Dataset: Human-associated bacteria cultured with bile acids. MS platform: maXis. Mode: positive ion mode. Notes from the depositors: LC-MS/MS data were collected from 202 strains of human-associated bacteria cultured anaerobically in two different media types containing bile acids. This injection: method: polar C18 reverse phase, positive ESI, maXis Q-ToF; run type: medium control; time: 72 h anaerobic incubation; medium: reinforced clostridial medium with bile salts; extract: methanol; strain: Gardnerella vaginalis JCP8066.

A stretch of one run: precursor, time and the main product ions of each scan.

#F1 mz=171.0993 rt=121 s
	MZ:84.941 | rel_int:1209
	MZ:85.020 | rel_int:650
	MZ:86.078 | rel_int:884
	MZ:88.934 | rel_int:1001
	MZ:90.955 | rel_int:585
	MZ:98.079 | rel_int:962
	MZ:105.931 | rel_int:689
	MZ:115.038 | rel_int:9999
	MZ:126.077 | rel_int:663
	MZ:142.049 | rel_int:2732

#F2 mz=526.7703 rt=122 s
	MZ:110.054 | rel_int:4772
	MZ:155.066 | rel_int:1942
	MZ:203.091 | rel_int:9999
	MZ:223.144 | rel_int:3669
	MZ:239.134 | rel_int:1750
	MZ:317.139 | rel_int:1775
	MZ:341.215 | rel_int:5395
	MZ:361.192 | rel_int:2949
	MZ:424.714 | rel_int:2854
	MZ:499.253 | rel_int:1919

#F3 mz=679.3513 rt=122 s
	MZ:110.054 | rel_int:3152
	MZ:188.055 | rel_int:3388
	MZ:244.120 | rel_int:4526
	MZ:266.116 | rel_int:1777
	MZ:299.161 | rel_int:1943
	MZ:364.176 | rel_int:1540
	MZ:408.234 | rel_int:2844
	MZ:436.224 | rel_int:9999
	MZ:437.230 | rel_int:1872
	MZ:679.346 | rel_int:5190

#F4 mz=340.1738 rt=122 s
	MZ:110.055 | rel_int:9999
	MZ:120.064 | rel_int:4726
	MZ:147.062 | rel_int:5048
	MZ:155.077 | rel_int:7089
	MZ:227.092 | rel_int:4221
	MZ:249.088 | rel_int:3972
	MZ:266.116 | rel_int:8813
	MZ:288.101 | rel_int:3415
	MZ:305.128 | rel_int:3989
	MZ:323.139 | rel_int:8036

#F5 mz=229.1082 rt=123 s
	MZ:84.025 | rel_int:4089
	MZ:86.077 | rel_int:8056
	MZ:112.073 | rel_int:470
	MZ:116.054 | rel_int:9999
	MZ:118.068 | rel_int:787
	MZ:119.075 | rel_int:543
	MZ:135.939 | rel_int:463
	MZ:141.085 | rel_int:437
	MZ:183.099 | rel_int:986
	MZ:210.127 | rel_int:443

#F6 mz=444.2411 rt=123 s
	MZ:86.077 | rel_int:2470
	MZ:130.035 | rel_int:1022
	MZ:133.045 | rel_int:1159
	MZ:147.062 | rel_int:2531
	MZ:173.115 | rel_int:1597
	MZ:185.152 | rel_int:2048
	MZ:213.074 | rel_int:1500
	MZ:230.103 | rel_int:9999
	MZ:231.105 | rel_int:1251
	MZ:244.120 | rel_int:6918

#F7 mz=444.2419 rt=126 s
	MZ:86.076 | rel_int:2064
	MZ:130.034 | rel_int:1933
	MZ:147.061 | rel_int:5009
	MZ:173.115 | rel_int:2496
	MZ:174.116 | rel_int:534
	MZ:213.076 | rel_int:703
	MZ:227.091 | rel_int:1483
	MZ:230.103 | rel_int:2097
	MZ:244.120 | rel_int:9999
	MZ:245.122 | rel_int:1158

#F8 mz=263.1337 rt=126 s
	MZ:84.027 | rel_int:875
	MZ:84.061 | rel_int:931
	MZ:86.077 | rel_int:9999
	MZ:120.064 | rel_int:767
	MZ:129.085 | rel_int:748
	MZ:130.035 | rel_int:779
	MZ:150.046 | rel_int:1273
	MZ:157.120 | rel_int:824
	MZ:195.065 | rel_int:1521
	MZ:244.158 | rel_int:1083

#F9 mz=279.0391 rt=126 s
	MZ:84.061 | rel_int:1241
	MZ:100.004 | rel_int:2450
	MZ:107.030 | rel_int:1315
	MZ:112.005 | rel_int:3469
	MZ:120.064 | rel_int:9999
	MZ:130.016 | rel_int:2334
	MZ:136.060 | rel_int:1315
	MZ:158.013 | rel_int:8158
	MZ:166.072 | rel_int:2671
	MZ:175.074 | rel_int:1966

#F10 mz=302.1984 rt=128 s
	MZ:75.076 | rel_int:1156
	MZ:84.064 | rel_int:1474
	MZ:85.059 | rel_int:1440
	MZ:86.078 | rel_int:9999
	MZ:87.078 | rel_int:1993
	MZ:173.076 | rel_int:1373
	MZ:207.078 | rel_int:1039
	MZ:223.138 | rel_int:1206
	MZ:233.143 | rel_int:1240
	MZ:245.115 | rel_int:1222

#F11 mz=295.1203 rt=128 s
	MZ:84.025 | rel_int:2885
	MZ:103.034 | rel_int:1345
	MZ:120.064 | rel_int:9999
	MZ:129.085 | rel_int:1285
	MZ:146.013 | rel_int:2871
	MZ:166.072 | rel_int:2422
	MZ:182.115 | rel_int:1704
	MZ:198.077 | rel_int:1673
	MZ:230.128 | rel_int:1450
	MZ:231.103 | rel_int:2795

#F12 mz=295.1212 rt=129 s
	MZ:84.025 | rel_int:2517
	MZ:100.003 | rel_int:2164
	MZ:102.037 | rel_int:1055
	MZ:110.055 | rel_int:2978
	MZ:120.064 | rel_int:9999
	MZ:121.070 | rel_int:1197
	MZ:128.004 | rel_int:1175
	MZ:129.086 | rel_int:1670
	MZ:166.074 | rel_int:1340
	MZ:231.102 | rel_int:1120

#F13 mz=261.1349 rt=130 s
	MZ:84.025 | rel_int:3381
	MZ:84.062 | rel_int:2961
	MZ:86.077 | rel_int:9999
	MZ:87.082 | rel_int:889
	MZ:104.035 | rel_int:976
	MZ:110.055 | rel_int:1341
	MZ:114.039 | rel_int:928
	MZ:120.062 | rel_int:873
	MZ:129.087 | rel_int:1968
	MZ:195.064 | rel_int:2364

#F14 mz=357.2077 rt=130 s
	MZ:84.026 | rel_int:3235
	MZ:84.061 | rel_int:3357
	MZ:86.077 | rel_int:8012
	MZ:110.052 | rel_int:2303
	MZ:127.071 | rel_int:2475
	MZ:141.084 | rel_int:2622
	MZ:143.103 | rel_int:3259
	MZ:155.067 | rel_int:9999
	MZ:171.099 | rel_int:2500
	MZ:195.068 | rel_int:3137

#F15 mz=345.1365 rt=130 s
	MZ:84.062 | rel_int:2258
	MZ:86.077 | rel_int:1961
	MZ:116.055 | rel_int:1025
	MZ:119.032 | rel_int:2369
	MZ:129.087 | rel_int:1193
	MZ:136.061 | rel_int:9999
	MZ:153.051 | rel_int:1065
	MZ:155.070 | rel_int:1057
	MZ:284.129 | rel_int:3291
	MZ:343.183 | rel_int:1433

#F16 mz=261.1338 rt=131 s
	MZ:82.047 | rel_int:1202
	MZ:84.024 | rel_int:3828
	MZ:84.062 | rel_int:4506
	MZ:86.077 | rel_int:9999
	MZ:104.036 | rel_int:959
	MZ:110.055 | rel_int:1055
	MZ:129.083 | rel_int:1489
	MZ:130.070 | rel_int:1542
	MZ:147.098 | rel_int:1489
	MZ:244.159 | rel_int:1003

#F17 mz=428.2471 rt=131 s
	MZ:86.077 | rel_int:2534
	MZ:110.053 | rel_int:3278
	MZ:114.048 | rel_int:2285
	MZ:129.086 | rel_int:6669
	MZ:147.062 | rel_int:9999
	MZ:155.067 | rel_int:3047
	MZ:157.119 | rel_int:2252
	MZ:227.095 | rel_int:2946
	MZ:244.121 | rel_int:6821
	MZ:245.121 | rel_int:2102

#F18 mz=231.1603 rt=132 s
	MZ:84.025 | rel_int:3571
	MZ:84.062 | rel_int:763
	MZ:85.028 | rel_int:363
	MZ:86.077 | rel_int:5947
	MZ:87.081 | rel_int:669
	MZ:112.068 | rel_int:249
	MZ:116.054 | rel_int:9999
	MZ:117.056 | rel_int:715
	MZ:120.062 | rel_int:437
	MZ:183.113 | rel_int:380

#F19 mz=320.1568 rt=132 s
	MZ:82.047 | rel_int:2093
	MZ:84.025 | rel_int:2993
	MZ:84.061 | rel_int:3913
	MZ:86.079 | rel_int:3542
	MZ:110.053 | rel_int:7240
	MZ:120.063 | rel_int:5009
	MZ:129.084 | rel_int:3327
	MZ:150.046 | rel_int:2054
	MZ:172.102 | rel_int:9999
	MZ:231.106 | rel_int:2212

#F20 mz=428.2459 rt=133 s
	MZ:84.061 | rel_int:575
	MZ:86.078 | rel_int:1714
	MZ:130.034 | rel_int:1213
	MZ:147.062 | rel_int:4992
	MZ:148.065 | rel_int:423
	MZ:155.066 | rel_int:352
	MZ:157.119 | rel_int:1136
	MZ:227.092 | rel_int:507
	MZ:244.119 | rel_int:9999
	MZ:245.122 | rel_int:1537

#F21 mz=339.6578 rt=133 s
	MZ:110.054 | rel_int:9999
	MZ:120.064 | rel_int:7953
	MZ:129.087 | rel_int:3737
	MZ:147.062 | rel_int:3015
	MZ:244.119 | rel_int:3899
	MZ:249.089 | rel_int:2815
	MZ:266.115 | rel_int:6645
	MZ:288.104 | rel_int:3515
	MZ:305.129 | rel_int:4267
	MZ:323.141 | rel_int:8134

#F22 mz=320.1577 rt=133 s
	MZ:84.061 | rel_int:7973
	MZ:86.078 | rel_int:8910
	MZ:104.034 | rel_int:4077
	MZ:110.054 | rel_int:7065
	MZ:120.063 | rel_int:6391
	MZ:129.087 | rel_int:7221
	MZ:136.063 | rel_int:3896
	MZ:144.064 | rel_int:2910
	MZ:172.103 | rel_int:9999
	MZ:217.124 | rel_int:4882

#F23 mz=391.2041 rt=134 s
	MZ:84.061 | rel_int:1881
	MZ:110.053 | rel_int:1918
	MZ:129.086 | rel_int:1651
	MZ:164.094 | rel_int:1472
	MZ:212.114 | rel_int:1476
	MZ:230.128 | rel_int:9999
	MZ:231.129 | rel_int:1566
	MZ:307.160 | rel_int:2744
	MZ:309.174 | rel_int:1701
	MZ:355.181 | rel_int:3330

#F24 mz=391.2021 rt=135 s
	MZ:84.062 | rel_int:3015
	MZ:86.077 | rel_int:3769
	MZ:110.053 | rel_int:2676
	MZ:129.087 | rel_int:1899
	MZ:164.092 | rel_int:1924
	MZ:212.118 | rel_int:2536
	MZ:230.128 | rel_int:9999
	MZ:231.132 | rel_int:1680
	MZ:307.156 | rel_int:2785
	MZ:309.174 | rel_int:1680

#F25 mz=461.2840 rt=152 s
	MZ:86.077 | rel_int:1769
	MZ:110.054 | rel_int:9999
	MZ:120.064 | rel_int:1060
	MZ:178.120 | rel_int:2318
	MZ:183.137 | rel_int:1251
	MZ:223.144 | rel_int:7538
	MZ:224.148 | rel_int:1522
	MZ:229.145 | rel_int:1412
	MZ:251.141 | rel_int:5234
	MZ:252.144 | rel_int:1016

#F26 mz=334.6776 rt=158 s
	MZ:86.077 | rel_int:5278
	MZ:141.088 | rel_int:1418
	MZ:156.087 | rel_int:2707
	MZ:167.069 | rel_int:2837
	MZ:184.093 | rel_int:1669
	MZ:195.065 | rel_int:1390
	MZ:201.112 | rel_int:9999
	MZ:212.091 | rel_int:4035
	MZ:229.144 | rel_int:4536
	MZ:309.139 | rel_int:1442

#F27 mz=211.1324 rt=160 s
	MZ:86.077 | rel_int:5136
	MZ:98.042 | rel_int:5663
	MZ:114.075 | rel_int:3972
	MZ:127.070 | rel_int:1633
	MZ:138.112 | rel_int:6308
	MZ:153.052 | rel_int:1649
	MZ:154.060 | rel_int:9999
	MZ:155.139 | rel_int:2617
	MZ:183.137 | rel_int:5361
	MZ:211.134 | rel_int:8891

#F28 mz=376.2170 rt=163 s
	MZ:86.077 | rel_int:3095
	MZ:103.035 | rel_int:501
	MZ:120.064 | rel_int:7738
	MZ:121.067 | rel_int:837
	MZ:183.136 | rel_int:1678
	MZ:185.151 | rel_int:873
	MZ:217.125 | rel_int:1439
	MZ:229.145 | rel_int:9999
	MZ:230.148 | rel_int:953
	MZ:245.121 | rel_int:740

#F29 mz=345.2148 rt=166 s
	MZ:86.077 | rel_int:1539
	MZ:110.054 | rel_int:8637
	MZ:116.054 | rel_int:1608
	MZ:138.051 | rel_int:839
	MZ:178.120 | rel_int:1922
	MZ:223.145 | rel_int:8515
	MZ:224.148 | rel_int:1025
	MZ:229.144 | rel_int:3742
	MZ:251.141 | rel_int:9999
	MZ:252.145 | rel_int:1494

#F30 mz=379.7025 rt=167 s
	MZ:118.070 | rel_int:2269
	MZ:143.103 | rel_int:2286
	MZ:171.099 | rel_int:2600
	MZ:199.096 | rel_int:2756
	MZ:217.123 | rel_int:9999
	MZ:227.092 | rel_int:4760
	MZ:229.108 | rel_int:2319
	MZ:245.119 | rel_int:6020
	MZ:268.157 | rel_int:3432
	MZ:344.176 | rel_int:3730

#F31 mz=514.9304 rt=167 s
	MZ:86.078 | rel_int:2307
	MZ:120.065 | rel_int:1694
	MZ:129.088 | rel_int:1052
	MZ:136.059 | rel_int:1908
	MZ:173.116 | rel_int:9999
	MZ:174.122 | rel_int:947
	MZ:201.112 | rel_int:1108
	MZ:215.127 | rel_int:1760
	MZ:229.149 | rel_int:834
	MZ:502.251 | rel_int:1086

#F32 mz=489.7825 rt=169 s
	MZ:86.078 | rel_int:2191
	MZ:173.116 | rel_int:6513
	MZ:226.109 | rel_int:6166
	MZ:229.145 | rel_int:9999
	MZ:230.146 | rel_int:2710
	MZ:326.200 | rel_int:6772
	MZ:327.202 | rel_int:1871
	MZ:340.156 | rel_int:5834
	MZ:425.245 | rel_int:2285
	MZ:453.245 | rel_int:2159

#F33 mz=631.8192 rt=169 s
	MZ:213.074 | rel_int:1176
	MZ:230.103 | rel_int:9999
	MZ:233.119 | rel_int:2954
	MZ:261.115 | rel_int:2986
	MZ:337.215 | rel_int:1750
	MZ:341.146 | rel_int:1341
	MZ:365.212 | rel_int:1543
	MZ:371.153 | rel_int:1348
	MZ:376.181 | rel_int:1170
	MZ:609.340 | rel_int:1332

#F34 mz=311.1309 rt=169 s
	MZ:107.032 | rel_int:2088
	MZ:113.018 | rel_int:855
	MZ:114.026 | rel_int:1889
	MZ:120.065 | rel_int:5751
	MZ:129.052 | rel_int:720
	MZ:136.060 | rel_int:9999
	MZ:137.065 | rel_int:1566
	MZ:167.068 | rel_int:1459
	MZ:205.083 | rel_int:945
	MZ:238.110 | rel_int:3025

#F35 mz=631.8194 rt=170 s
	MZ:183.137 | rel_int:1100
	MZ:213.077 | rel_int:1496
	MZ:230.103 | rel_int:9999
	MZ:231.107 | rel_int:1352
	MZ:233.119 | rel_int:2037
	MZ:261.115 | rel_int:1481
	MZ:337.217 | rel_int:1466
	MZ:365.214 | rel_int:1904
	MZ:376.185 | rel_int:1744
	MZ:399.198 | rel_int:1147

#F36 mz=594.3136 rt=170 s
	MZ:86.077 | rel_int:1460
	MZ:148.046 | rel_int:833
	MZ:245.104 | rel_int:9999
	MZ:246.107 | rel_int:956
	MZ:317.136 | rel_int:763
	MZ:337.219 | rel_int:787
	MZ:342.179 | rel_int:1715
	MZ:455.262 | rel_int:1490
	MZ:583.323 | rel_int:2634
	MZ:584.321 | rel_int:1036

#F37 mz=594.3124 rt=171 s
	MZ:120.065 | rel_int:1733
	MZ:245.104 | rel_int:9999
	MZ:246.105 | rel_int:1368
	MZ:279.162 | rel_int:945
	MZ:342.175 | rel_int:2046
	MZ:427.273 | rel_int:846
	MZ:455.263 | rel_int:1609
	MZ:555.331 | rel_int:940
	MZ:583.326 | rel_int:2761
	MZ:584.326 | rel_int:1032

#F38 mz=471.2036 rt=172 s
	MZ:86.076 | rel_int:1734
	MZ:110.054 | rel_int:1937
	MZ:120.064 | rel_int:4431
	MZ:129.050 | rel_int:1538
	MZ:159.062 | rel_int:1443
	MZ:171.066 | rel_int:3266
	MZ:189.073 | rel_int:2988
	MZ:201.114 | rel_int:1431
	MZ:217.073 | rel_int:3056
	MZ:229.145 | rel_int:9999

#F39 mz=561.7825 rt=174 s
	MZ:136.060 | rel_int:9999
	MZ:217.123 | rel_int:5190
	MZ:218.127 | rel_int:933
	MZ:235.133 | rel_int:5649
	MZ:236.134 | rel_int:953
	MZ:245.119 | rel_int:1545
	MZ:263.129 | rel_int:1378
	MZ:360.185 | rel_int:910
	MZ:430.712 | rel_int:1804
	MZ:431.215 | rel_int:1074

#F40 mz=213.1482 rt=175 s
	MZ:82.045 | rel_int:837
	MZ:84.060 | rel_int:2148
	MZ:84.941 | rel_int:2301
	MZ:86.076 | rel_int:4770
	MZ:114.073 | rel_int:3471
	MZ:126.075 | rel_int:586
	MZ:140.128 | rel_int:9999
	MZ:144.062 | rel_int:767
	MZ:168.126 | rel_int:2844
	MZ:213.146 | rel_int:1269

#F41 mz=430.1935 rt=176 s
	MZ:86.079 | rel_int:1152
	MZ:205.083 | rel_int:1288
	MZ:287.149 | rel_int:1328
	MZ:310.148 | rel_int:2871
	MZ:316.133 | rel_int:2536
	MZ:330.137 | rel_int:1176
	MZ:380.658 | rel_int:9999
	MZ:381.158 | rel_int:5141
	MZ:381.663 | rel_int:2527
	MZ:430.194 | rel_int:7665

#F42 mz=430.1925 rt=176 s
	MZ:86.077 | rel_int:666
	MZ:261.116 | rel_int:892
	MZ:310.153 | rel_int:3132
	MZ:316.134 | rel_int:1969
	MZ:330.135 | rel_int:735
	MZ:380.657 | rel_int:9999
	MZ:381.158 | rel_int:2529
	MZ:381.661 | rel_int:1036
	MZ:407.188 | rel_int:840
	MZ:430.196 | rel_int:3925

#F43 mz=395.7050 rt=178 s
	MZ:86.079 | rel_int:3728
	MZ:120.065 | rel_int:9999
	MZ:136.060 | rel_int:6064
	MZ:155.066 | rel_int:4306
	MZ:200.175 | rel_int:2198
	MZ:217.122 | rel_int:5229
	MZ:229.144 | rel_int:5092
	MZ:233.116 | rel_int:2198
	MZ:245.115 | rel_int:6225
	MZ:261.118 | rel_int:5043

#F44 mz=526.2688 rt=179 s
	MZ:86.076 | rel_int:2966
	MZ:155.067 | rel_int:2246
	MZ:229.145 | rel_int:9999
	MZ:230.154 | rel_int:1664
	MZ:245.121 | rel_int:2634
	MZ:286.171 | rel_int:1775
	MZ:383.220 | rel_int:1710
	MZ:399.201 | rel_int:2680
	MZ:425.204 | rel_int:3798
	MZ:425.708 | rel_int:2042

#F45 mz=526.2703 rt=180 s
	MZ:86.077 | rel_int:1348
	MZ:127.071 | rel_int:1384
	MZ:155.068 | rel_int:1814
	MZ:229.142 | rel_int:9999
	MZ:245.121 | rel_int:1009
	MZ:302.139 | rel_int:1082
	MZ:313.150 | rel_int:1771
	MZ:371.155 | rel_int:1330
	MZ:372.158 | rel_int:1076
	MZ:399.193 | rel_int:1481

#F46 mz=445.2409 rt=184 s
	MZ:127.070 | rel_int:2079
	MZ:136.060 | rel_int:9999
	MZ:137.063 | rel_int:1985
	MZ:155.067 | rel_int:2595
	MZ:217.122 | rel_int:4196
	MZ:229.144 | rel_int:9096
	MZ:235.134 | rel_int:6069
	MZ:245.118 | rel_int:3933
	MZ:383.223 | rel_int:4040
	MZ:399.196 | rel_int:3452

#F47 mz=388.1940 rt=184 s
	MZ:171.137 | rel_int:9999
	MZ:311.127 | rel_int:2863
	MZ:320.136 | rel_int:4946
	MZ:346.670 | rel_int:3557
	MZ:359.660 | rel_int:4099
	MZ:361.654 | rel_int:3903
	MZ:368.665 | rel_int:6357
	MZ:369.161 | rel_int:4685
	MZ:369.676 | rel_int:3667
	MZ:384.664 | rel_int:3535

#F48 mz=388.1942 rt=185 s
	MZ:120.064 | rel_int:4116
	MZ:171.136 | rel_int:9999
	MZ:177.090 | rel_int:2907
	MZ:311.131 | rel_int:2403
	MZ:360.654 | rel_int:2311
	MZ:361.656 | rel_int:3413
	MZ:362.158 | rel_int:3108
	MZ:368.667 | rel_int:5126
	MZ:369.164 | rel_int:3413
	MZ:384.664 | rel_int:4116

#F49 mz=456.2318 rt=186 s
	MZ:86.077 | rel_int:766
	MZ:136.060 | rel_int:9999
	MZ:137.064 | rel_int:1036
	MZ:199.096 | rel_int:604
	MZ:229.141 | rel_int:906
	MZ:235.135 | rel_int:3393
	MZ:236.140 | rel_int:712
	MZ:252.124 | rel_int:620
	MZ:263.127 | rel_int:825
	MZ:439.191 | rel_int:1149

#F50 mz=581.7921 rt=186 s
	MZ:86.077 | rel_int:4118
	MZ:171.134 | rel_int:5810
	MZ:229.143 | rel_int:4238
	MZ:396.207 | rel_int:3166
	MZ:433.688 | rel_int:2929
	MZ:467.739 | rel_int:6474
	MZ:532.253 | rel_int:7167
	MZ:532.760 | rel_int:4738
	MZ:535.270 | rel_int:5000
	MZ:581.788 | rel_int:9999

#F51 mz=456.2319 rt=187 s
	MZ:120.065 | rel_int:701
	MZ:136.060 | rel_int:9999
	MZ:137.065 | rel_int:998
	MZ:169.079 | rel_int:586
	MZ:227.090 | rel_int:667
	MZ:229.145 | rel_int:586
	MZ:235.134 | rel_int:3899
	MZ:292.108 | rel_int:581
	MZ:405.205 | rel_int:778
	MZ:439.195 | rel_int:562

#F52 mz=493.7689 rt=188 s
	MZ:116.053 | rel_int:3957
	MZ:136.060 | rel_int:3645
	MZ:155.067 | rel_int:3403
	MZ:183.135 | rel_int:3662
	MZ:217.122 | rel_int:4877
	MZ:233.115 | rel_int:1476
	MZ:235.131 | rel_int:1805
	MZ:245.111 | rel_int:1528
	MZ:252.125 | rel_int:1841
	MZ:337.216 | rel_int:9999

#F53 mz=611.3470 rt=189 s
	MZ:86.076 | rel_int:2556
	MZ:101.054 | rel_int:1897
	MZ:169.119 | rel_int:1045
	MZ:197.117 | rel_int:2391
	MZ:209.078 | rel_int:1024
	MZ:245.104 | rel_int:9999
	MZ:295.182 | rel_int:1100
	MZ:296.188 | rel_int:1327
	MZ:342.173 | rel_int:1719
	MZ:395.261 | rel_int:976

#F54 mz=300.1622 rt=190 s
	MZ:81.037 | rel_int:654
	MZ:86.078 | rel_int:1202
	MZ:105.016 | rel_int:774
	MZ:116.047 | rel_int:748
	MZ:125.052 | rel_int:668
	MZ:130.048 | rel_int:9999
	MZ:131.055 | rel_int:1068
	MZ:144.063 | rel_int:668
	MZ:224.030 | rel_int:868
	MZ:237.010 | rel_int:654

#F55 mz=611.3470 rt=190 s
	MZ:84.026 | rel_int:759
	MZ:86.077 | rel_int:949
	MZ:197.116 | rel_int:1626
	MZ:245.103 | rel_int:9999
	MZ:246.107 | rel_int:899
	MZ:296.190 | rel_int:2091
	MZ:395.260 | rel_int:911
	MZ:455.259 | rel_int:884
	MZ:583.324 | rel_int:1284
	MZ:584.321 | rel_int:698

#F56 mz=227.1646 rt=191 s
	MZ:84.060 | rel_int:677
	MZ:85.018 | rel_int:525
	MZ:86.077 | rel_int:9999
	MZ:87.080 | rel_int:768
	MZ:98.078 | rel_int:936
	MZ:114.074 | rel_int:2077
	MZ:154.142 | rel_int:3357
	MZ:165.996 | rel_int:578
	MZ:182.143 | rel_int:510
	MZ:227.165 | rel_int:540

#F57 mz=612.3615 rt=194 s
	MZ:86.077 | rel_int:5156
	MZ:120.066 | rel_int:3222
	MZ:129.088 | rel_int:4355
	MZ:171.136 | rel_int:4768
	MZ:242.144 | rel_int:2759
	MZ:245.102 | rel_int:9999
	MZ:297.190 | rel_int:3401
	MZ:344.178 | rel_int:4870
	MZ:583.325 | rel_int:8866
	MZ:584.329 | rel_int:2732

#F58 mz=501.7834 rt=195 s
	MZ:84.060 | rel_int:3247
	MZ:120.061 | rel_int:3525
	MZ:136.060 | rel_int:7626
	MZ:185.151 | rel_int:4973
	MZ:217.123 | rel_int:4155
	MZ:229.143 | rel_int:9999
	MZ:245.119 | rel_int:6474
	MZ:286.169 | rel_int:5454
	MZ:383.218 | rel_int:5917
	MZ:399.197 | rel_int:2763

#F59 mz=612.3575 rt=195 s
	MZ:101.053 | rel_int:2798
	MZ:171.137 | rel_int:3042
	MZ:189.076 | rel_int:2710
	MZ:199.133 | rel_int:9999
	MZ:227.092 | rel_int:6015
	MZ:245.100 | rel_int:8061
	MZ:342.179 | rel_int:4143
	MZ:344.174 | rel_int:8163
	MZ:583.321 | rel_int:6557
	MZ:584.325 | rel_int:3462

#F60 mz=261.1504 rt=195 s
	MZ:86.077 | rel_int:944
	MZ:103.037 | rel_int:1511
	MZ:113.021 | rel_int:582
	MZ:114.075 | rel_int:608
	MZ:120.064 | rel_int:9999
	MZ:121.067 | rel_int:642
	MZ:132.066 | rel_int:597
	MZ:170.091 | rel_int:548
	MZ:188.132 | rel_int:1209
	MZ:216.127 | rel_int:683

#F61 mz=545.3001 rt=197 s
	MZ:120.064 | rel_int:2531
	MZ:136.062 | rel_int:3156
	MZ:173.115 | rel_int:8695
	MZ:201.109 | rel_int:6313
	MZ:229.144 | rel_int:8368
	MZ:261.114 | rel_int:3532
	MZ:286.163 | rel_int:3008
	MZ:383.223 | rel_int:9999
	MZ:399.200 | rel_int:3132
	MZ:530.298 | rel_int:2756

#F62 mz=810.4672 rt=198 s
	MZ:86.078 | rel_int:1148
	MZ:120.063 | rel_int:868
	MZ:129.085 | rel_int:1284
	MZ:171.059 | rel_int:1058
	MZ:242.102 | rel_int:1166
	MZ:244.120 | rel_int:877
	MZ:263.133 | rel_int:1501
	MZ:360.185 | rel_int:9999
	MZ:361.187 | rel_int:976
	MZ:396.182 | rel_int:958

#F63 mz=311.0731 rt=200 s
	MZ:92.031 | rel_int:2169
	MZ:108.027 | rel_int:4194
	MZ:154.044 | rel_int:720
	MZ:155.056 | rel_int:945
	MZ:155.996 | rel_int:5746
	MZ:156.062 | rel_int:9999
	MZ:173.043 | rel_int:824
	MZ:218.012 | rel_int:893
	MZ:245.091 | rel_int:1328
	MZ:311.072 | rel_int:2359

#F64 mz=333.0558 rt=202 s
	MZ:108.026 | rel_int:1672
	MZ:120.038 | rel_int:751
	MZ:130.048 | rel_int:2239
	MZ:144.065 | rel_int:828
	MZ:174.055 | rel_int:874
	MZ:193.005 | rel_int:1058
	MZ:215.039 | rel_int:828
	MZ:223.089 | rel_int:889
	MZ:239.993 | rel_int:1533
	MZ:333.057 | rel_int:9999

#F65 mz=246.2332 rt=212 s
	MZ:84.943 | rel_int:281
	MZ:88.056 | rel_int:728
	MZ:106.069 | rel_int:1445
	MZ:155.060 | rel_int:264
	MZ:161.943 | rel_int:344
	MZ:172.103 | rel_int:298
	MZ:202.099 | rel_int:361
	MZ:228.221 | rel_int:2081
	MZ:233.880 | rel_int:315
	MZ:246.233 | rel_int:9999

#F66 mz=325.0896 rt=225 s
	MZ:84.061 | rel_int:1701
	MZ:84.940 | rel_int:5107
	MZ:86.079 | rel_int:1722
	MZ:108.027 | rel_int:9999
	MZ:142.042 | rel_int:3486
	MZ:155.998 | rel_int:4558
	MZ:160.908 | rel_int:1870
	MZ:170.074 | rel_int:1932
	MZ:231.080 | rel_int:2331
	MZ:263.082 | rel_int:1975

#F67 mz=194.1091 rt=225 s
	MZ:102.953 | rel_int:545
	MZ:107.031 | rel_int:6298
	MZ:108.034 | rel_int:1105
	MZ:109.921 | rel_int:545
	MZ:134.045 | rel_int:617
	MZ:135.028 | rel_int:9999
	MZ:136.033 | rel_int:846
	MZ:137.078 | rel_int:631
	MZ:155.964 | rel_int:789
	MZ:194.106 | rel_int:674

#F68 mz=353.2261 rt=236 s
	MZ:90.959 | rel_int:2563
	MZ:91.037 | rel_int:1658
	MZ:98.966 | rel_int:1080
	MZ:176.888 | rel_int:1105
	MZ:176.967 | rel_int:1306
	MZ:177.112 | rel_int:1105
	MZ:224.930 | rel_int:1658
	MZ:233.178 | rel_int:9999
	MZ:234.183 | rel_int:2939
	MZ:303.104 | rel_int:1432

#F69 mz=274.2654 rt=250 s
	MZ:84.947 | rel_int:262
	MZ:85.080 | rel_int:314
	MZ:88.057 | rel_int:1920
	MZ:102.074 | rel_int:278
	MZ:106.069 | rel_int:1637
	MZ:107.072 | rel_int:417
	MZ:186.913 | rel_int:298
	MZ:212.225 | rel_int:254
	MZ:256.255 | rel_int:3056
	MZ:274.265 | rel_int:9999

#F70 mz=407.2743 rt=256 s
	MZ:107.067 | rel_int:2167
	MZ:145.088 | rel_int:3584
	MZ:197.122 | rel_int:2834
	MZ:211.134 | rel_int:3554
	MZ:213.153 | rel_int:7748
	MZ:231.165 | rel_int:2361
	MZ:243.130 | rel_int:6113
	MZ:296.201 | rel_int:3139
	MZ:307.236 | rel_int:7250
	MZ:353.242 | rel_int:9999

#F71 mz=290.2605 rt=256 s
	MZ:98.958 | rel_int:987
	MZ:122.064 | rel_int:1407
	MZ:128.989 | rel_int:987
	MZ:173.010 | rel_int:1308
	MZ:206.919 | rel_int:1160
	MZ:223.150 | rel_int:1506
	MZ:242.237 | rel_int:9999
	MZ:251.926 | rel_int:1086
	MZ:283.050 | rel_int:1210
	MZ:290.265 | rel_int:2124

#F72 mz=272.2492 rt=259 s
	MZ:86.039 | rel_int:2522
	MZ:88.057 | rel_int:2035
	MZ:100.056 | rel_int:3562
	MZ:106.068 | rel_int:3540
	MZ:214.910 | rel_int:1549
	MZ:224.931 | rel_int:1283
	MZ:254.238 | rel_int:9999
	MZ:255.241 | rel_int:1438
	MZ:256.254 | rel_int:1925
	MZ:272.245 | rel_int:2876

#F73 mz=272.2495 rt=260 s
	MZ:86.040 | rel_int:7114
	MZ:86.080 | rel_int:1417
	MZ:88.056 | rel_int:4355
	MZ:100.057 | rel_int:4509
	MZ:194.934 | rel_int:1804
	MZ:213.229 | rel_int:1572
	MZ:230.240 | rel_int:2165
	MZ:254.241 | rel_int:9999
	MZ:256.258 | rel_int:4304
	MZ:272.252 | rel_int:4277

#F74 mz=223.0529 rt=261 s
	MZ:84.939 | rel_int:3427
	MZ:97.047 | rel_int:3257
	MZ:131.020 | rel_int:2457
	MZ:135.891 | rel_int:2685
	MZ:162.088 | rel_int:2629
	MZ:174.993 | rel_int:2457
	MZ:190.990 | rel_int:3427
	MZ:196.999 | rel_int:2457
	MZ:201.034 | rel_int:3142
	MZ:207.018 | rel_int:9999

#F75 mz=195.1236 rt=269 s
	MZ:86.925 | rel_int:750
	MZ:91.026 | rel_int:1083
	MZ:107.033 | rel_int:9999
	MZ:108.036 | rel_int:958
	MZ:113.922 | rel_int:875
	MZ:134.949 | rel_int:833
	MZ:135.027 | rel_int:8124
	MZ:136.035 | rel_int:2500
	MZ:174.873 | rel_int:729
	MZ:174.959 | rel_int:771

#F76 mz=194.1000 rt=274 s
	MZ:86.934 | rel_int:560
	MZ:107.031 | rel_int:4084
	MZ:108.032 | rel_int:659
	MZ:130.019 | rel_int:527
	MZ:135.030 | rel_int:9999
	MZ:136.029 | rel_int:791
	MZ:158.050 | rel_int:560
	MZ:171.092 | rel_int:1037
	MZ:178.083 | rel_int:643
	MZ:182.918 | rel_int:857

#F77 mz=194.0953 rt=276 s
	MZ:105.055 | rel_int:693
	MZ:106.021 | rel_int:721
	MZ:107.031 | rel_int:4892
	MZ:108.034 | rel_int:1097
	MZ:120.061 | rel_int:620
	MZ:127.922 | rel_int:592
	MZ:133.930 | rel_int:519
	MZ:135.028 | rel_int:9999
	MZ:154.058 | rel_int:534
	MZ:179.090 | rel_int:577

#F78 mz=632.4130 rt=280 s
	MZ:337.247 | rel_int:526
	MZ:355.258 | rel_int:9999
	MZ:356.263 | rel_int:2467
	MZ:373.268 | rel_int:2469
	MZ:374.270 | rel_int:776
	MZ:431.271 | rel_int:1587
	MZ:447.238 | rel_int:1643
	MZ:465.250 | rel_int:2583
	MZ:466.257 | rel_int:564
	MZ:483.262 | rel_int:527

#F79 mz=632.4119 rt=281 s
	MZ:355.258 | rel_int:9999
	MZ:356.263 | rel_int:3042
	MZ:373.269 | rel_int:2210
	MZ:374.272 | rel_int:648
	MZ:431.273 | rel_int:2212
	MZ:432.276 | rel_int:513
	MZ:447.238 | rel_int:1700
	MZ:465.249 | rel_int:2519
	MZ:466.254 | rel_int:1053
	MZ:483.259 | rel_int:671

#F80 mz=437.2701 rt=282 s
	MZ:185.121 | rel_int:1792
	MZ:245.153 | rel_int:1542
	MZ:337.243 | rel_int:2186
	MZ:355.259 | rel_int:9999
	MZ:356.256 | rel_int:1756
	MZ:409.180 | rel_int:5517
	MZ:427.190 | rel_int:2866
	MZ:428.194 | rel_int:1774
	MZ:433.280 | rel_int:1684
	MZ:434.282 | rel_int:5590

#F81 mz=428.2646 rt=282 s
	MZ:147.100 | rel_int:391
	MZ:213.152 | rel_int:389
	MZ:227.132 | rel_int:413
	MZ:245.142 | rel_int:336
	MZ:337.247 | rel_int:551
	MZ:355.257 | rel_int:9999
	MZ:356.260 | rel_int:2707
	MZ:357.264 | rel_int:305
	MZ:373.265 | rel_int:426
	MZ:411.216 | rel_int:374

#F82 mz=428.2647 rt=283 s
	MZ:213.151 | rel_int:353
	MZ:227.169 | rel_int:413
	MZ:245.143 | rel_int:454
	MZ:319.231 | rel_int:320
	MZ:337.246 | rel_int:408
	MZ:355.257 | rel_int:9999
	MZ:356.262 | rel_int:2683
	MZ:373.267 | rel_int:567
	MZ:393.202 | rel_int:300
	MZ:411.216 | rel_int:340

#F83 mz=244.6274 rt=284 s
	MZ:81.050 | rel_int:1525
	MZ:91.035 | rel_int:1049
	MZ:107.068 | rel_int:1368
	MZ:170.064 | rel_int:2315
	MZ:196.082 | rel_int:1348
	MZ:197.093 | rel_int:1975
	MZ:206.104 | rel_int:2776
	MZ:215.108 | rel_int:2372
	MZ:224.113 | rel_int:9999
	MZ:233.121 | rel_int:2898

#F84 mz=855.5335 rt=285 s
	MZ:431.271 | rel_int:3608
	MZ:447.241 | rel_int:7524
	MZ:448.247 | rel_int:2148
	MZ:449.280 | rel_int:1254
	MZ:453.253 | rel_int:3493
	MZ:465.248 | rel_int:7031
	MZ:466.247 | rel_int:1490
	MZ:483.260 | rel_int:1356
	MZ:484.264 | rel_int:2199
	MZ:855.531 | rel_int:9999

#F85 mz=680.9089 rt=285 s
	MZ:245.143 | rel_int:1011
	MZ:355.256 | rel_int:9999
	MZ:356.261 | rel_int:3134
	MZ:357.266 | rel_int:1248
	MZ:373.268 | rel_int:2575
	MZ:374.260 | rel_int:911
	MZ:437.785 | rel_int:832
	MZ:465.244 | rel_int:2095
	MZ:623.908 | rel_int:760
	MZ:632.414 | rel_int:1248

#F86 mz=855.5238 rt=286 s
	MZ:110.057 | rel_int:751
	MZ:431.268 | rel_int:898
	MZ:432.271 | rel_int:851
	MZ:447.243 | rel_int:3359
	MZ:453.261 | rel_int:2524
	MZ:465.248 | rel_int:6479
	MZ:466.252 | rel_int:1355
	MZ:483.255 | rel_int:828
	MZ:651.884 | rel_int:565
	MZ:855.534 | rel_int:9999

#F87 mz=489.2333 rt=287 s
	MZ:80.928 | rel_int:2573
	MZ:411.214 | rel_int:3774
	MZ:429.236 | rel_int:5146
	MZ:431.276 | rel_int:9999
	MZ:433.235 | rel_int:3676
	MZ:447.236 | rel_int:5317
	MZ:448.240 | rel_int:2671
	MZ:453.258 | rel_int:6176
	MZ:465.252 | rel_int:7304
	MZ:483.260 | rel_int:6103

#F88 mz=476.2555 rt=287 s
	MZ:319.241 | rel_int:1855
	MZ:355.258 | rel_int:9999
	MZ:356.271 | rel_int:2934
	MZ:411.227 | rel_int:1950
	MZ:432.279 | rel_int:5512
	MZ:433.274 | rel_int:1875
	MZ:447.245 | rel_int:8217
	MZ:448.243 | rel_int:2822
	MZ:465.250 | rel_int:4658
	MZ:466.251 | rel_int:2783

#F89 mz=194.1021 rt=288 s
	MZ:79.035 | rel_int:821
	MZ:82.044 | rel_int:345
	MZ:98.970 | rel_int:243
	MZ:107.031 | rel_int:4873
	MZ:127.046 | rel_int:355
	MZ:134.079 | rel_int:507
	MZ:135.029 | rel_int:9999
	MZ:136.031 | rel_int:1418
	MZ:148.070 | rel_int:365

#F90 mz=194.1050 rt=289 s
	MZ:85.053 | rel_int:870
	MZ:107.033 | rel_int:5390
	MZ:126.996 | rel_int:892
	MZ:132.072 | rel_int:849
	MZ:135.027 | rel_int:9999
	MZ:135.070 | rel_int:743
	MZ:136.032 | rel_int:2208
	MZ:137.077 | rel_int:764
	MZ:149.943 | rel_int:849
	MZ:194.108 | rel_int:1125

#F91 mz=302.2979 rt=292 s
	MZ:84.944 | rel_int:601
	MZ:85.080 | rel_int:924
	MZ:88.057 | rel_int:1604
	MZ:106.072 | rel_int:1604
	MZ:200.846 | rel_int:646
	MZ:236.929 | rel_int:512
	MZ:258.272 | rel_int:590
	MZ:264.908 | rel_int:757
	MZ:284.285 | rel_int:1302
	MZ:302.297 | rel_int:9999

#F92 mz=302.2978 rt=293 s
	MZ:88.057 | rel_int:1261
	MZ:102.073 | rel_int:1119
	MZ:106.068 | rel_int:796
	MZ:109.092 | rel_int:555
	MZ:134.990 | rel_int:450
	MZ:194.909 | rel_int:353
	MZ:218.190 | rel_int:315
	MZ:284.287 | rel_int:1396
	MZ:286.303 | rel_int:315
	MZ:302.297 | rel_int:9999

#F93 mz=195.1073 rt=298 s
	MZ:91.033 | rel_int:927
	MZ:98.042 | rel_int:751
	MZ:100.919 | rel_int:971
	MZ:106.055 | rel_int:883
	MZ:107.031 | rel_int:7216
	MZ:108.034 | rel_int:1479
	MZ:134.909 | rel_int:949
	MZ:135.027 | rel_int:9999
	MZ:136.032 | rel_int:1611
	MZ:138.968 | rel_int:684

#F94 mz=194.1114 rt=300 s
	MZ:96.918 | rel_int:543
	MZ:105.027 | rel_int:694
	MZ:105.053 | rel_int:573
	MZ:107.032 | rel_int:5175
	MZ:108.033 | rel_int:1207
	MZ:125.044 | rel_int:649
	MZ:135.028 | rel_int:9999
	MZ:152.071 | rel_int:784
	MZ:170.900 | rel_int:603
	MZ:192.079 | rel_int:709

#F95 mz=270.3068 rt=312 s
	MZ:80.030 | rel_int:147
	MZ:84.942 | rel_int:121
	MZ:100.920 | rel_int:147
	MZ:102.111 | rel_int:649
	MZ:116.967 | rel_int:119
	MZ:134.950 | rel_int:130
	MZ:173.117 | rel_int:155
	MZ:184.195 | rel_int:234
	MZ:186.210 | rel_int:2298
	MZ:270.307 | rel_int:9999

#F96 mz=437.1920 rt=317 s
	MZ:100.022 | rel_int:1376
	MZ:164.931 | rel_int:1302
	MZ:169.029 | rel_int:884
	MZ:183.137 | rel_int:958
	MZ:206.893 | rel_int:958
	MZ:252.988 | rel_int:909
	MZ:289.113 | rel_int:934
	MZ:301.794 | rel_int:860
	MZ:310.876 | rel_int:1327
	MZ:437.193 | rel_int:9999

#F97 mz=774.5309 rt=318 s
	MZ:87.081 | rel_int:687
	MZ:90.958 | rel_int:1005
	MZ:157.070 | rel_int:1119
	MZ:226.943 | rel_int:916
	MZ:241.120 | rel_int:827
	MZ:300.886 | rel_int:674
	MZ:437.190 | rel_int:9999
	MZ:438.197 | rel_int:2531
	MZ:568.763 | rel_int:712
	MZ:632.768 | rel_int:598

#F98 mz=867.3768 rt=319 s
	MZ:90.957 | rel_int:484
	MZ:155.073 | rel_int:327
	MZ:186.068 | rel_int:464
	MZ:330.904 | rel_int:341
	MZ:453.165 | rel_int:9999
	MZ:454.166 | rel_int:1472
	MZ:455.168 | rel_int:1424
	MZ:456.196 | rel_int:334
	MZ:485.770 | rel_int:334
	MZ:627.196 | rel_int:334

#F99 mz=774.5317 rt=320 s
	MZ:90.958 | rel_int:1173
	MZ:136.059 | rel_int:540
	MZ:226.942 | rel_int:793
	MZ:434.861 | rel_int:447
	MZ:437.190 | rel_int:9999
	MZ:438.194 | rel_int:2160
	MZ:440.197 | rel_int:498
	MZ:456.878 | rel_int:582
	MZ:544.755 | rel_int:439
	MZ:609.751 | rel_int:447

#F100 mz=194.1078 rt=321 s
	MZ:78.023 | rel_int:731
	MZ:83.912 | rel_int:914
	MZ:98.038 | rel_int:532
	MZ:107.031 | rel_int:9267
	MZ:122.080 | rel_int:797
	MZ:135.028 | rel_int:9999
	MZ:137.121 | rel_int:598
	MZ:152.060 | rel_int:698
	MZ:162.903 | rel_int:615
	MZ:194.106 | rel_int:1196
